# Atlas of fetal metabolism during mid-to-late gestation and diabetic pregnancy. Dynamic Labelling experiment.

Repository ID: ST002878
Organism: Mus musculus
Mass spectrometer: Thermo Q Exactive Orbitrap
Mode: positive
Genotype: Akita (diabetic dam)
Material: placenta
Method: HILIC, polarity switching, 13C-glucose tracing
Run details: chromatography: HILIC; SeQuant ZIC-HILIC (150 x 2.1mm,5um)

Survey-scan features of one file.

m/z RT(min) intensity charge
718.799 26.52 4.0e3 -
507.978 26.52 3.7e3 -
815.745 26.52 3.5e3 -
212.935 26.52 3.2e3 -
87.044 26.52 3.1e3 -
488.415 26.52 3.1e3 -
541.397 26.52 2.6e3 -
215.094 26.52 2.5e3 -
90.092 26.57 3.4e4 -
202.216 26.57 8.5e3 -
656.799 26.57 8.2e3 -
844.771 26.57 6.9e3 -
234.907 26.57 4.6e3 -
813.772 26.57 3.6e3 -
244.132 26.57 3.0e3 -
128.932 26.57 2.9e3 -
327.077 26.57 2.8e3 -
153.102 26.57 2.3e3 -
112.129 26.57 2.3e3 -
593.828 26.57 2.1e3 -
128.938 26.63 8.2e3 -
581.836 26.63 3.7e3 -
866.725 26.63 3.4e3 -
623.827 26.63 3.2e3 -
194.097 26.63 2.9e3 -
593.804 26.63 2.4e3 -
132.101 26.63 2.1e3 -
569.915 26.63 2.1e3 -
605.791 26.69 1.3e4 -
112.099 26.69 5.7e3 -
304.299 26.69 4.6e3 -
665.818 26.69 4.3e3 -
321.040 26.69 3.8e3 -
171.101 26.69 3.6e3 -
802.781 26.69 3.1e3 -
445.118 26.69 3.1e3 -
141.102 26.69 2.7e3 -
100.039 26.69 2.6e3 -
88.040 26.69 2.4e3 -
212.105 26.75 5.4e3 -
539.845 26.75 3.7e3 -
179.106 26.75 3.4e3 -
448.849 26.75 3.4e3 -
529.923 26.75 2.9e3 -
403.885 26.75 2.7e3 -
910.718 26.80 4.4e3 -
689.772 26.80 3.8e3 -
462.818 26.80 3.1e3 -
526.429 26.80 2.5e3 -
304.247 26.80 2.3e3 -
105.074 26.86 2.7e3 -
128.836 26.92 2.4e3 -
130.159 26.97 5.7e4 -
112.108 26.97 3.4e4 -
729.790 26.97 5.2e3 -
835.754 26.97 3.2e3 -
113.096 26.97 3.0e3 -
990.755 26.97 2.5e3 -
637.793 26.97 2.4e3 -
187.107 26.97 2.4e3 -
855.761 26.97 2.3e3 -
371.314 26.97 2.2e3 -
645.808 27.03 4.7e3 -
274.894 27.03 4.6e3 -
561.827 27.09 7.4e3 -
888.736 27.09 3.2e3 -
824.763 27.09 2.4e3 -
91.095 27.09 2.0e3 -
244.190 27.15 2.5e3 -
97.076 27.15 2.4e3 -
128.964 27.20 5.1e3 -
572.802 27.20 3.8e3 -
133.101 27.20 3.3e3 -
146.165 27.20 2.6e3 -
132.101 27.20 2.4e3 -
194.097 27.20 2.4e3 -
249.184 27.20 2.1e3 -
112.108 27.26 3.1e4 -
123.091 27.26 2.3e3 -
360.321 27.26 2.0e3 -
466.854 27.32 2.4e3 -
195.137 27.38 3.2e3 -
181.097 27.38 2.8e3 -
130.159 27.49 7.4e4 -
438.377 27.60 2.6e3 -
297.158 27.60 2.3e3 -
665.818 27.60 2.2e3 -
126.055 27.60 2.0e3 -
101.079 27.66 3.0e3 -
126.102 27.77 2.2e3 -
